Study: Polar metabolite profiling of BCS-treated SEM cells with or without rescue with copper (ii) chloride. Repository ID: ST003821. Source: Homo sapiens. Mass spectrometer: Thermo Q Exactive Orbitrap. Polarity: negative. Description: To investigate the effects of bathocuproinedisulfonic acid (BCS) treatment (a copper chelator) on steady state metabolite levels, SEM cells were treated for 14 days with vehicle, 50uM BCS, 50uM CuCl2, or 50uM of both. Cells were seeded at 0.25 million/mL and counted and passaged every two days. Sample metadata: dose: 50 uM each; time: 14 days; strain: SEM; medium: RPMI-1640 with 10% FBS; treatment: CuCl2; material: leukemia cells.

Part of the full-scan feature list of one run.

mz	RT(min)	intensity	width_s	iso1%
139.004	9.51	1.9e5	18	-
390.982	9.51	1.7e5	13	-
416.947	9.51	1.7e5	21	-
334.059	9.51	1.7e5	19	-
302.100	9.51	1.6e5	10	-
381.105	9.51	1.3e5	12	-
409.043	9.51	1.1e5	24	-
403.942	9.51	1.0e5	9	-
562.057	9.51	1.0e5	12	-
343.993	9.53	1.5e5	10	-
359.044	9.53	1.5e5	9	-
395.009	9.53	1.2e5	80	-
146.039	9.53	1.1e6	9	-
145.999	9.53	7.9e5	9	-
211.025	9.53	5.6e5	13	-
243.062	9.53	4.9e5	10	-
185.987	9.53	4.1e5	12	-
146.037	9.53	3.9e5	10	-
339.960	9.53	3.3e5	12	24
682.133	9.53	3.2e5	12	-
232.046	9.53	3.2e5	12	-
213.982	9.53	3.0e5	62	-
396.998	9.53	2.2e5	9	-
233.030	9.53	2.1e5	17	-
353.037	9.53	2.1e5	8	-
139.023	9.53	1.9e5	57	-
122.025	9.53	1.8e5	134	-
135.971	9.53	1.7e5	49	-
249.062	9.53	1.6e5	20	-
419.085	9.53	1.6e5	12	-
92.022	9.53	1.6e5	48	-
166.015	9.53	1.5e5	46	-
159.066	9.53	1.4e5	19	-
332.060	9.53	1.4e5	10	-
435.079	9.53	1.2e5	26	-
154.015	9.53	1.1e5	9	-
535.027	9.55	4.4e5	17	-
265.083	9.55	3.1e5	9	11
327.997	9.55	1.9e5	8	-
285.025	9.55	1.3e5	18	-
149.024	9.56	7.1e5	27	-
323.041	9.56	6.4e5	12	14
74.025	9.56	6.2e5	12	-
305.052	9.56	5.5e5	35	-
228.051	9.56	5.1e5	9	-
315.069	9.56	4.8e5	9	23
341.052	9.56	4.2e5	14	25
177.041	9.56	4.2e5	13	-
215.020	9.56	4.0e5	65	-
372.971	9.56	3.3e5	13	-
319.079	9.56	3.3e5	10	-
227.067	9.56	3.3e5	9	-
347.062	9.56	3.1e5	17	-
292.068	9.56	2.9e5	12	-
389.074	9.56	2.8e5	16	-
294.994	9.56	2.5e5	7	-
329.052	9.56	2.5e5	13	-
309.018	9.56	2.4e5	9	-
142.015	9.56	2.3e5	13	-
410.102	9.56	2.3e5	35	-
337.042	9.56	2.2e5	10	-
229.959	9.56	2.1e5	16	-
205.035	9.56	1.9e5	24	-
278.060	9.56	1.8e5	40	-
220.046	9.56	1.7e5	13	-
186.026	9.56	1.7e5	15	-
531.976	9.56	1.6e5	10	20
144.067	9.56	1.6e5	15	-
281.249	9.56	1.6e5	77	-
299.041	9.56	1.5e5	28	-
172.062	9.56	1.3e5	7	-
320.011	9.56	1.3e5	10	-
243.070	9.56	1.3e5	6	-
251.020	9.56	1.2e5	16	-
232.083	9.56	1.2e5	11	-
377.031	9.56	1.1e5	4	-
337.078	9.56	1.1e5	6	-
183.971	9.56	1.1e5	9	-
283.046	9.56	1.0e5	37	-
383.084	9.57	3.6e5	7	-
321.096	9.57	1.9e5	8	-
168.028	9.58	1.7e6	15	-
104.035	9.58	7.8e5	12	-
147.043	9.58	6.9e5	12	-
134.049	9.58	5.1e5	9	-
272.041	9.58	4.2e5	16	-
108.042	9.58	3.5e5	12	-
221.030	9.58	3.4e5	15	-
349.019	9.58	3.1e5	8	-
250.020	9.58	3.1e5	9	-
189.041	9.58	2.7e5	16	-
407.084	9.58	2.6e5	39	-
289.068	9.58	2.6e5	10	-
327.036	9.58	2.2e5	18	-
151.056	9.58	2.2e5	10	-
405.068	9.58	2.1e5	13	-
226.036	9.58	2.0e5	9	-
183.030	9.58	2.0e5	45	-
157.014	9.58	2.0e5	22	-
184.002	9.58	1.8e5	16	-
394.992	9.58	1.8e5	25	-
245.078	9.58	1.7e5	9	-
269.030	9.58	1.6e5	22	-
274.057	9.58	1.5e5	11	-
256.046	9.58	1.4e5	15	-
116.035	9.58	1.4e5	39	-
320.081	9.58	1.4e5	8	-
281.052	9.58	1.4e5	39	-
123.045	9.58	1.4e5	31	-
341.977	9.58	1.2e5	4	-
142.999	9.58	1.2e5	7	-
249.025	9.58	1.2e5	13	-
363.094	9.58	1.2e5	10	-
399.057	9.58	1.1e5	13	-
146.906	9.58	1.1e5	9	-
419.094	9.58	1.1e5	6	-
367.089	9.58	1.1e5	22	-
276.073	9.58	1.0e5	12	-
290.052	9.60	1.8e6	11	12
246.062	9.60	9.3e5	11	-
293.052	9.60	8.8e5	16	14
255.015	9.60	7.0e5	24	-
357.134	9.60	1.8e5	10	-
453.089	9.60	1.5e5	21	-
369.047	9.60	6.0e5	22	23
377.073	9.60	4.6e5	15	-
361.078	9.60	3.4e5	13	-
167.035	9.60	2.9e5	40	-
345.083	9.60	2.6e5	9	-
291.036	9.60	2.4e5	20	-
207.051	9.60	2.4e5	13	-
262.057	9.60	2.3e5	12	-
321.047	9.60	2.3e5	15	-
230.078	9.60	1.8e5	14	-
303.036	9.60	1.8e5	16	-
185.046	9.60	1.7e5	24	-
357.047	9.60	1.6e5	15	-
232.925	9.60	1.6e5	4	-
100.040	9.60	1.5e5	28	-
401.073	9.60	1.5e5	17	-
245.971	9.60	1.4e5	9	-
342.961	9.60	1.3e5	12	-
536.030	9.60	1.2e5	15	-
476.165	9.60	1.2e5	6	-
173.082	9.60	1.2e5	19	-
363.057	9.60	1.1e5	15	-
170.997	9.60	1.1e5	6	-
311.062	9.60	1.1e5	12	-
490.873	9.60	1.0e5	9	-
287.041	9.62	3.8e5	17	-
334.076	9.63	4.0e5	41	25
272.089	9.63	3.4e5	45	-
271.046	9.63	2.8e5	14	-
190.036	9.63	2.5e5	64	-
98.025	9.63	2.4e5	46	-
498.147	9.63	1.9e5	6	-
144.007	9.63	1.9e5	15	-
293.099	9.63	1.8e5	6	-
326.074	9.63	1.6e5	13	-
180.990	9.63	1.4e5	25	-
279.073	9.63	1.1e5	6	-
329.112	9.65	1.3e6	9	12
102.020	9.65	6.0e5	21	-
365.073	9.65	2.7e5	14	-
659.234	9.65	2.7e5	6	25
227.020	9.65	2.7e5	15	-
397.115	9.65	2.1e5	6	-
267.072	9.65	1.8e5	12	-
681.218	9.65	1.8e5	6	23
189.052	9.65	1.3e5	21	-
393.982	9.65	1.2e5	64	-
124.988	9.65	1.1e5	9	-
181.014	9.68	6.9e5	13	-
351.094	9.68	3.3e5	6	6
131.035	9.68	3.2e5	27	-
137.024	9.68	3.0e5	25	-
307.031	9.68	2.1e5	13	-
139.040	9.68	1.6e5	46	-
154.028	9.68	1.6e5	10	-
159.066	9.68	1.2e5	16	-
695.249	9.70	3.0e5	6	25
534.160	9.70	1.2e5	7	14
168.043	9.73	1.3e6	13	-
162.041	9.73	1.1e6	22	-
152.012	9.73	1.0e6	12	-
280.036	9.73	9.2e5	10	7
95.962	9.73	4.3e5	12	-
242.080	9.73	3.5e5	12	-
218.067	9.73	3.1e5	10	-
427.126	9.73	3.0e5	10	19
218.035	9.73	2.5e5	12	-
336.075	9.73	1.2e5	17	-
275.041	9.75	1.3e6	15	12
365.125	9.75	1.6e5	9	10
78.959	9.75	1.5e6	15	-
130.051	9.75	1.3e6	9	-
122.985	9.75	1.0e6	15	-
548.190	9.75	4.1e5	8	20
114.020	9.75	3.6e5	9	-
228.064	9.75	2.8e5	10	-
